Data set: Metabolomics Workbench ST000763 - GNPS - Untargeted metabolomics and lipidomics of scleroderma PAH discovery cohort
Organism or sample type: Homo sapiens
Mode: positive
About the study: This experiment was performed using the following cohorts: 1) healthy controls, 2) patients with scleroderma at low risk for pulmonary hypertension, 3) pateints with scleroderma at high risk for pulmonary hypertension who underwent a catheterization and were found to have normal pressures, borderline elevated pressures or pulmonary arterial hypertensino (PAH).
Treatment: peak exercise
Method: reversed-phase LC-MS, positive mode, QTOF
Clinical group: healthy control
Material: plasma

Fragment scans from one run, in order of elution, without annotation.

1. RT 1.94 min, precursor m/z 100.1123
(55.058 100%), (83.088 74%), (100.114 65%)

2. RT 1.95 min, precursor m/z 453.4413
(453.443 100%), (100.113 47%), (336.322 29%), (354.204 15%), (418.338 13%), (435.370 13%), (354.322 12%), (83.085 10%), (418.326 8%), (400.326 8%)

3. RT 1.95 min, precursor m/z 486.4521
(486.449 100%), (100.113 72%), (433.368 34%), (451.370 25%), (415.355 19%), (469.385 16%), (88.114 13%), (171.139 12%), (409.363 9%), (399.247 8%)

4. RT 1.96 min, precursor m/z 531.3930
(531.386 100%), (119.085 16%), (133.064 3%), (411.178 2%), (397.198 2%), (263.128 1%), (307.115 1%), (235.147 1%)

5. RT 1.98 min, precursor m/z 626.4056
(609.463 100%), (113.095 92%), (591.455 70%), (511.375 55%), (573.448 52%), (566.280 45%), (609.229 37%), (293.216 36%), (514.302 34%), (591.482 33%)

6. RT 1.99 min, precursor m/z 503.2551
(503.254 100%), (447.187 39%), (313.122 30%), (369.190 5%), (435.171 5%), (171.116 5%), (283.111 5%), (175.011 4%), (227.043 3%), (83.054 3%)

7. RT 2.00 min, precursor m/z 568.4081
(510.357 100%), (184.073 13%), (568.409 13%), (492.346 6%)

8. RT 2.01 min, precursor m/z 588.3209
(588.320 100%), (433.154 40%), (100.112 20%), (377.090 5%), (532.259 2%)

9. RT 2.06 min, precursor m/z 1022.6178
(492.344 100%), (534.273 26%), (1022.618 16%), (433.155 11%)

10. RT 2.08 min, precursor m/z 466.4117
(466.408 100%), (431.352 36%), (449.358 30%), (413.339 29%), (403.357 25%), (239.147 19%), (389.340 8%), (279.230 5%), (421.359 5%), (385.350 4%)

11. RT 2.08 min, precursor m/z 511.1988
(511.196 100%), (455.132 46%), (184.075 6%)

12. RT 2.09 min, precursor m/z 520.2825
(503.252 100%), (447.192 41%), (313.120 26%), (520.283 18%), (100.113 8%), (369.183 4%), (184.074 4%)

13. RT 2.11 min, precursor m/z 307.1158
(224.105 100%), (133.067 64%), (235.202 34%), (133.074 17%), (191.181 10%), (84.083 7%)

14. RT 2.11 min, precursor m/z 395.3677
(378.330 100%), (195.122 99%), (196.125 66%), (133.085 18%), (89.061 18%), (134.091 9%), (377.333 8%), (354.222 5%), (335.189 5%), (177.110 5%)

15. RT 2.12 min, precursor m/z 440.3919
(423.357 100%), (241.153 93%), (240.151 73%), (239.147 45%), (279.216 38%), (89.060 19%), (405.329 18%), (133.085 18%), (134.088 14%), (377.344 11%)

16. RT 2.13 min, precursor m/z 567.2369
(567.234 100%), (59.064 19%), (549.446 3%)

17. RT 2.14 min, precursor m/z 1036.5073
(531.273 100%), (548.298 47%), (1036.509 37%), (397.201 7%), (547.271 5%), (119.085 4%)

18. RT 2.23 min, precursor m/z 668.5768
(668.582 100%), (100.113 16%), (651.321 9%), (608.427 7%), (317.270 2%), (595.256 2%), (666.443 1%), (281.249 1%), (184.071 1%), (632.449 1%)

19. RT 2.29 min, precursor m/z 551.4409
(534.288 100%), (551.440 73%), (119.085 22%), (59.062 13%), (184.072 12%), (120.089 12%), (533.456 12%), (238.169 7%), (236.150 6%), (507.359 5%)

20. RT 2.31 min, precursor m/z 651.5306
(651.530 100%), (184.073 56%), (59.063 10%), (185.077 10%)

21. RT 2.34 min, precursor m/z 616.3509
(616.359 100%), (557.160 27%), (338.245 15%), (581.505 13%), (598.450 10%), (461.181 9%), (338.237 8%), (599.509 7%), (496.146 7%), (335.225 6%)

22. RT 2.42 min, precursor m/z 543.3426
(543.344 100%), (506.358 13%), (321.239 7%), (513.805 7%), (459.224 7%), (484.246 6%), (506.288 5%), (104.108 5%), (301.219 3%), (447.267 3%)

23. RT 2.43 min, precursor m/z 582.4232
(524.372 100%), (582.425 15%), (184.073 10%), (506.360 7%)

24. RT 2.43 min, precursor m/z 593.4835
(558.461 100%), (576.470 94%), (575.468 66%), (557.455 25%), (540.447 20%), (462.366 10%), (403.358 10%), (279.236 9%), (390.348 9%), (339.250 9%)

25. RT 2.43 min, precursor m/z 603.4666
(321.210 100%), (603.466 86%)

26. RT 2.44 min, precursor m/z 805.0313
(805.024 100%), (500.805 14%), (522.318 10%), (491.813 6%), (786.997 6%), (562.339 5%), (546.365 5%), (546.389 5%), (543.359 3%), (543.838 2%)

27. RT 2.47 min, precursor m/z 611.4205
(611.415 100%), (576.468 11%), (594.478 9%), (524.378 6%), (280.231 4%), (540.443 4%), (524.349 3%), (558.471 3%), (576.495 3%), (551.351 2%)

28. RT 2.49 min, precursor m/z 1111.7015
(546.353 100%), (1111.696 39%), (475.372 8%), (581.235 8%), (487.276 7%), (736.398 6%), (659.282 5%), (737.408 5%)

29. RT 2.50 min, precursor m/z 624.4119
(624.413 100%), (59.063 18%), (589.482 17%), (525.376 8%), (607.499 8%), (295.102 7%), (607.349 7%), (571.464 6%), (607.468 5%), (520.197 5%)

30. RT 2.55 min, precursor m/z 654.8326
(637.303 100%), (581.241 52%), (638.309 42%), (525.179 14%), (582.244 14%), (337.024 5%), (393.086 5%)

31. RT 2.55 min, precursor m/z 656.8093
(639.311 100%), (637.304 75%), (583.247 39%), (581.239 27%), (656.808 20%), (582.244 11%), (640.311 10%), (527.183 8%), (654.325 8%), (526.184 4%)

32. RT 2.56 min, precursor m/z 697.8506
(637.303 100%), (659.285 67%), (638.308 38%), (581.240 38%), (582.240 11%), (697.841 10%), (100.112 8%), (525.175 8%), (660.289 5%), (393.086 4%)

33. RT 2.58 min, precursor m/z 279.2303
(98.975 100%), (149.023 82%), (201.046 68%), (159.032 65%), (158.996 56%), (279.231 42%), (219.056 17%), (219.091 15%), (81.071 9%), (173.050 8%)

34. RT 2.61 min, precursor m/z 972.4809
(637.305 100%), (654.331 32%), (972.479 23%), (581.243 16%), (638.311 5%)

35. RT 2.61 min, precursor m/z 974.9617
(637.304 100%), (974.955 74%), (659.288 71%), (654.332 19%), (638.306 14%), (581.244 12%), (639.309 10%), (640.314 5%)

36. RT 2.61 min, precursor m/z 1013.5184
(637.307 100%), (736.410 98%), (1013.518 37%), (654.331 24%), (581.240 13%), (974.937 7%), (638.310 4%)

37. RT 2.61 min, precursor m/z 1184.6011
(531.275 100%), (1184.598 44%), (637.305 11%), (548.301 9%), (397.202 5%)

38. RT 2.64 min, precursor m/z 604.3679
(604.367 100%), (74.098 13%), (531.264 9%), (531.292 6%), (522.246 3%), (587.458 3%), (323.276 2%), (487.281 2%), (586.475 2%), (569.440 1%)

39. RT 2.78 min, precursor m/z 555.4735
(555.473 100%), (59.063 18%), (100.112 3%), (101.114 1%), (420.183 1%), (328.206 1%)

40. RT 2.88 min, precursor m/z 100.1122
(55.058 100%), (83.088 72%), (100.115 59%), (53.042 5%)

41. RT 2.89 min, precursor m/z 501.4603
(369.351 100%), (59.064 82%), (417.179 10%), (100.110 7%)

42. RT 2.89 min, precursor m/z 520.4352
(503.414 100%), (520.435 96%), (467.388 35%), (223.170 33%), (485.403 33%), (100.114 19%), (279.230 19%), (503.315 15%), (184.074 15%), (205.158 11%)

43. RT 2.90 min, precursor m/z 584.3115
(584.318 100%), (539.258 90%), (159.082 21%), (483.196 11%), (253.121 6%), (175.015 5%), (567.458 5%)

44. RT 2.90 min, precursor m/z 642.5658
(642.567 100%), (281.250 26%), (317.272 17%), (263.238 8%), (299.259 8%), (362.235 5%), (245.229 4%), (579.492 3%), (361.238 3%), (625.534 2%)

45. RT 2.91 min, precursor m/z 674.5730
(674.573 100%), (100.113 17%), (433.157 9%), (575.471 6%), (532.252 4%), (557.456 4%), (614.421 3%), (575.299 2%), (539.454 1%), (575.406 1%)

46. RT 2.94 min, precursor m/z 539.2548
(539.258 100%), (159.078 22%), (506.104 15%), (175.016 11%), (483.180 7%), (231.072 6%), (387.249 4%), (522.420 4%), (521.424 4%), (504.403 4%)

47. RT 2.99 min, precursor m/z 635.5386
(635.534 100%), (355.215 66%), (59.063 17%), (337.213 8%), (353.204 4%), (100.111 3%), (337.198 3%), (571.473 3%)

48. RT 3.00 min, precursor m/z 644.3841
(435.169 100%), (644.384 91%), (545.280 55%), (229.003 18%), (183.043 5%), (379.114 5%)

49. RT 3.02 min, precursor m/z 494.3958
(494.397 100%), (100.113 37%), (477.398 13%), (441.383 8%), (476.309 5%), (434.251 5%), (435.204 4%), (459.389 4%), (395.236 4%), (421.245 3%)

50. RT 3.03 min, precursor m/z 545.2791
(435.170 100%), (545.280 46%), (229.002 31%), (183.041 15%), (379.110 11%)

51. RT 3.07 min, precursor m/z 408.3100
(149.022 100%), (408.308 80%), (391.286 76%), (250.175 44%), (221.173 28%), (266.171 18%), (307.246 18%), (391.333 16%), (362.308 15%), (167.034 13%)

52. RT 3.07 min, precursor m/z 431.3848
(431.386 100%), (330.245 31%), (244.190 22%), (371.162 22%), (101.114 17%), (413.364 14%), (100.113 14%), (413.339 13%), (332.173 12%), (413.326 10%)

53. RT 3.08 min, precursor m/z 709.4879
(608.497 100%), (323.230 81%), (673.417 57%), (324.229 47%), (673.531 39%), (649.438 37%), (184.071 36%), (668.533 25%), (649.479 23%), (100.113 22%)

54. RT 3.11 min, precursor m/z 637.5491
(581.250 100%), (637.540 80%), (577.372 32%), (356.220 29%), (525.186 27%), (355.209 27%), (357.231 17%), (602.491 11%), (337.207 11%), (337.011 9%)

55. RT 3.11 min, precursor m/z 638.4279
(638.427 100%), (59.063 16%), (621.312 3%), (582.248 3%), (593.358 2%), (585.469 2%), (581.228 1%), (526.178 1%), (525.190 1%), (294.209 1%)

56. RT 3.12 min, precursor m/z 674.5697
(329.242 100%), (330.246 84%), (367.280 20%), (614.506 17%), (368.286 17%), (100.114 7%), (389.262 6%), (390.266 5%)

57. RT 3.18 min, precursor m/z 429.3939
(429.394 100%), (328.235 94%), (309.237 92%), (411.387 55%), (281.247 52%), (394.381 46%), (328.207 31%), (100.113 31%), (376.371 22%), (346.179 22%)

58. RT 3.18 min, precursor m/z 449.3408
(367.282 100%), (449.339 75%), (389.262 51%), (243.019 27%), (59.062 23%), (417.150 21%), (315.227 17%), (117.008 17%), (389.239 11%), (405.270 10%)

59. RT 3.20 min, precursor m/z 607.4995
(607.497 100%), (323.226 80%), (431.386 9%), (547.251 5%), (165.094 5%), (590.484 4%), (100.110 4%), (59.062 3%)

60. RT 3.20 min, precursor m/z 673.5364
(673.533 100%), (329.243 96%), (574.401 34%), (613.494 20%), (367.283 18%), (613.401 12%), (637.427 6%), (389.257 6%)

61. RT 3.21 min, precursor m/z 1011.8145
(1011.809 100%), (667.512 92%), (727.550 13%), (951.728 8%), (951.670 6%), (621.512 4%), (951.620 4%)

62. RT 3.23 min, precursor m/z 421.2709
(421.266 100%), (169.026 89%), (113.000 22%), (326.037 10%), (256.994 9%), (339.200 7%), (403.360 6%), (338.152 6%), (253.252 6%), (361.046 4%)

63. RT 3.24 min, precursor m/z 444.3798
(444.380 100%), (59.063 38%), (324.229 9%), (100.113 6%), (323.225 4%), (384.249 4%), (310.208 4%), (427.308 3%), (399.252 2%), (55.057 2%)

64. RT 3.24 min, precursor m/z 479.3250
(479.320 100%), (59.063 24%), (88.114 15%), (451.207 6%), (88.078 5%), (443.349 5%), (461.188 4%), (89.115 3%), (419.254 3%), (396.245 2%)

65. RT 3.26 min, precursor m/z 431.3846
(431.384 100%), (244.193 14%), (161.037 14%), (228.203 10%), (225.006 6%), (386.318 6%), (228.190 5%), (375.104 5%), (181.157 5%), (198.181 4%)

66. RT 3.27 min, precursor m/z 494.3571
(494.354 100%), (74.097 21%), (341.009 13%), (477.403 8%), (445.124 6%), (223.057 5%), (133.082 4%)

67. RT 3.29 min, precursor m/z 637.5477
(637.550 100%), (581.273 74%), (353.190 43%), (525.210 21%), (59.063 14%), (165.028 10%), (393.083 7%), (297.134 6%), (241.068 5%), (337.018 4%)

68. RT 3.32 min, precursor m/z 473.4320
(413.269 100%), (353.242 41%), (88.077 38%), (88.112 29%), (59.063 27%), (390.225 22%), (455.296 16%), (100.114 9%), (456.414 6%)

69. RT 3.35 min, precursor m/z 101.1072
(84.090 100%), (56.060 77%), (55.058 41%), (59.063 37%), (83.088 15%), (54.048 4%), (60.047 4%)

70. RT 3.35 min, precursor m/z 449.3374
(449.338 100%), (59.063 57%), (432.336 7%), (389.220 5%), (431.365 4%), (122.071 3%), (238.952 3%)

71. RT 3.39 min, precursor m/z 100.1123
(55.058 100%), (83.088 66%), (100.114 55%), (53.042 4%)

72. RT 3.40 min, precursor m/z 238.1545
(238.155 100%), (196.104 32%), (84.084 19%), (196.140 18%), (154.101 16%), (98.977 11%), (196.925 11%), (137.031 10%), (127.086 10%), (154.029 9%)

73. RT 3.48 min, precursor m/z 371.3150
(129.054 100%), (371.319 94%), (259.189 72%), (59.063 61%), (241.179 52%), (111.041 40%), (100.110 29%), (88.074 24%), (101.061 15%), (57.074 13%)

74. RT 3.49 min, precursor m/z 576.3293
(531.278 100%), (119.086 30%), (397.200 21%), (559.461 13%), (263.126 9%), (133.066 8%), (411.182 8%), (559.376 5%), (462.367 5%), (307.121 5%)

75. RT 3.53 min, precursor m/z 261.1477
(98.976 100%), (140.001 27%), (160.001 25%), (158.996 24%), (99.979 23%), (160.037 23%), (141.002 21%), (159.032 16%), (201.059 15%), (220.110 15%)

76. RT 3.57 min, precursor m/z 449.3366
(449.338 100%), (59.063 63%), (431.384 13%), (344.934 3%), (265.130 3%), (432.272 3%)

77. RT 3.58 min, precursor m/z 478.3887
(88.113 100%), (478.385 73%), (88.077 33%), (460.195 6%), (450.209 4%)

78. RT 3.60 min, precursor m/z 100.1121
(55.058 100%), (83.088 64%), (100.114 51%)

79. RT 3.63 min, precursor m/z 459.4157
(459.412 100%), (59.064 47%), (88.112 18%), (339.237 12%), (89.114 2%), (83.084 2%)

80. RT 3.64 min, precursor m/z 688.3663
(671.327 100%), (688.362 99%), (551.282 94%), (431.232 45%), (503.314 38%), (403.217 29%), (549.271 29%), (671.384 25%), (625.481 24%), (511.253 17%)

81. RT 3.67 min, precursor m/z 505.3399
(505.340 100%), (59.064 32%), (188.155 11%), (429.366 8%), (447.386 4%), (119.086 2%)

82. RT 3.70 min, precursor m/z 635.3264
(635.323 100%), (579.263 19%), (523.198 15%), (467.136 8%), (219.173 4%), (163.112 3%), (279.113 2%), (361.094 2%), (223.056 2%), (271.208 2%)

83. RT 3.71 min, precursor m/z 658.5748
(658.574 100%), (177.090 49%), (100.113 38%), (598.422 33%), (459.267 10%), (559.311 7%), (133.064 6%), (598.458 5%), (641.394 5%), (317.181 4%)

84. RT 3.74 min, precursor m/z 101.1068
(84.090 100%), (56.061 85%), (59.063 44%), (55.057 44%), (83.089 6%)

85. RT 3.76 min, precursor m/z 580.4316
(580.434 100%), (327.289 50%), (562.491 38%), (100.112 13%), (481.329 4%), (526.458 4%), (420.369 3%), (481.311 3%), (563.507 3%), (544.472 3%)

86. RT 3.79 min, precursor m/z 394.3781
(394.380 100%), (59.062 98%), (151.028 20%), (195.124 17%), (149.023 16%), (377.322 16%), (100.112 12%), (295.086 10%), (311.175 9%), (150.026 9%)

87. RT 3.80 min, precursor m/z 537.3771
(385.293 100%), (403.306 80%), (537.376 60%), (129.054 16%), (504.114 9%), (239.234 9%), (100.115 8%), (520.439 8%), (479.194 7%), (147.066 7%)

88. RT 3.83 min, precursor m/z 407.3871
(100.114 100%), (324.176 76%), (249.124 50%), (184.974 43%), (264.174 34%), (84.082 29%), (308.296 28%), (59.059 24%), (320.205 19%), (195.098 15%)

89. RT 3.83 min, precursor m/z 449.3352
(449.338 100%), (59.063 68%), (100.115 3%)

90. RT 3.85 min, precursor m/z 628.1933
(371.102 100%), (355.072 100%), (628.192 82%), (223.063 27%), (445.119 25%), (281.052 21%), (267.001 20%), (341.019 18%), (429.088 15%), (297.083 8%)

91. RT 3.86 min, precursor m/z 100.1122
(55.058 100%), (83.088 68%), (100.114 55%), (53.041 5%)

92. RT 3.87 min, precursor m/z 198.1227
(198.126 100%), (156.077 71%), (114.031 44%), (181.073 26%), (127.084 25%), (85.038 15%), (98.977 13%), (156.114 12%), (111.064 8%), (157.015 5%)

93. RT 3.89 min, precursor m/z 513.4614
(496.396 100%), (327.206 79%), (328.201 61%), (495.318 30%), (453.243 29%), (133.085 23%), (432.367 21%), (100.110 20%), (134.088 19%), (59.062 17%)

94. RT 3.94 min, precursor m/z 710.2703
(710.271 100%), (100.113 23%), (625.431 8%), (666.419 4%), (611.297 3%), (611.272 2%), (707.990 2%), (59.063 2%), (83.088 2%), (625.381 1%)

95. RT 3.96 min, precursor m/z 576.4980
(559.470 100%), (576.495 82%), (279.232 69%), (541.460 14%), (447.347 5%), (523.450 5%)

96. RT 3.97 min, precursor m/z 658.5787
(658.578 100%), (100.113 38%), (598.420 35%), (597.427 5%), (317.182 4%), (641.374 4%), (318.174 2%), (559.426 2%), (83.087 2%)

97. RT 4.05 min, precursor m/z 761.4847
(761.483 100%), (219.174 86%), (744.457 10%), (179.106 4%), (688.396 4%)

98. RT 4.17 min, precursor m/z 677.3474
(677.346 100%), (617.179 14%), (59.063 10%), (617.443 7%), (619.393 4%), (617.464 2%), (578.374 2%), (616.157 2%), (100.116 1%), (578.490 1%)

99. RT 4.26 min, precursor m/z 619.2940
(619.294 100%), (589.290 10%), (589.271 7%), (563.228 5%), (117.009 3%), (533.222 2%), (513.007 1%), (373.159 1%), (507.167 1%), (417.218 1%)

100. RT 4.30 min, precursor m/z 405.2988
(405.304 100%), (149.022 32%), (261.147 12%), (322.219 11%), (113.134 8%), (342.966 7%), (282.944 7%), (322.236 5%), (180.073 4%), (363.167 4%)

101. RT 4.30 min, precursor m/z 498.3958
(399.253 100%), (498.392 67%), (100.112 56%), (372.968 51%), (299.155 19%), (344.937 10%), (378.279 9%), (344.947 8%), (199.072 5%), (399.275 4%)

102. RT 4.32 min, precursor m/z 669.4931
(669.489 100%), (610.421 22%), (486.429 15%), (609.439 1%), (59.063 1%)

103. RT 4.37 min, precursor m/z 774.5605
(774.558 100%), (756.552 75%), (184.072 20%)

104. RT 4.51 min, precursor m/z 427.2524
(427.255 100%), (179.001 19%), (164.984 11%), (247.061 10%), (329.161 2%), (323.029 2%), (320.909 2%), (261.084 2%), (100.114 1%), (88.112 1%)

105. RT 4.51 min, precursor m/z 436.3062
(419.165 100%), (149.024 15%), (436.311 12%), (391.285 12%), (376.287 10%), (419.313 5%)

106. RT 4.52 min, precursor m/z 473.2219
(417.158 100%), (473.220 39%), (147.020 17%), (361.095 17%), (305.033 7%), (165.031 7%), (229.002 7%), (210.992 5%)

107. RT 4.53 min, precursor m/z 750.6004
(413.267 100%), (184.073 48%), (750.595 48%), (579.542 19%), (129.099 13%), (651.507 12%), (301.142 11%), (125.110 11%), (278.152 11%)

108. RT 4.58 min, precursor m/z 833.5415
(833.542 100%), (417.159 86%), (770.511 40%), (592.259 10%), (219.174 6%), (648.328 6%)

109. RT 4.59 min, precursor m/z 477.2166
(417.158 100%), (335.177 53%), (361.094 39%), (279.114 28%), (271.206 18%), (223.051 15%), (305.032 14%), (215.143 10%), (477.217 7%)

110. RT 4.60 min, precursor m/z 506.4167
(377.096 100%), (506.421 55%), (88.114 54%), (433.151 50%), (489.218 49%), (321.027 48%), (88.077 37%), (147.024 24%), (335.172 18%), (423.208 17%)

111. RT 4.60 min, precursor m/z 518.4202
(518.420 100%), (100.114 44%), (473.319 15%), (417.258 12%), (417.155 8%), (361.187 6%), (305.134 4%), (417.177 4%), (229.005 3%), (361.205 3%)

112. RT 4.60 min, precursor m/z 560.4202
(560.416 100%), (88.114 31%), (473.329 20%), (361.198 13%), (417.243 2%), (279.135 1%)

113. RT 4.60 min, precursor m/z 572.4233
(572.427 100%), (473.316 23%), (417.158 18%), (361.191 12%), (417.256 11%), (100.113 9%), (335.181 4%), (335.165 2%)

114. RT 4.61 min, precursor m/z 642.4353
(625.322 100%), (569.258 12%), (513.194 10%), (512.192 8%), (568.261 5%), (625.415 4%), (624.315 4%)

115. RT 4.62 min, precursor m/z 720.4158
(720.412 100%), (621.310 30%), (100.113 21%), (83.087 3%), (718.110 2%), (509.186 2%), (565.250 2%)

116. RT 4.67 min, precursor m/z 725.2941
(643.293 100%), (725.291 55%), (684.233 24%), (624.320 10%), (184.073 5%), (623.321 5%)

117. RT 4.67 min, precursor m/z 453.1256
(453.122 100%), (223.050 21%), (397.061 19%), (205.040 3%), (279.120 2%), (239.045 2%), (57.074 2%), (159.083 2%), (143.085 2%), (241.057 1%)

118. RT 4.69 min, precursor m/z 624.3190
(624.319 100%), (512.195 17%), (568.257 15%), (511.190 10%), (567.252 5%), (455.130 4%), (456.130 3%), (336.184 2%), (224.054 2%), (510.192 2%)
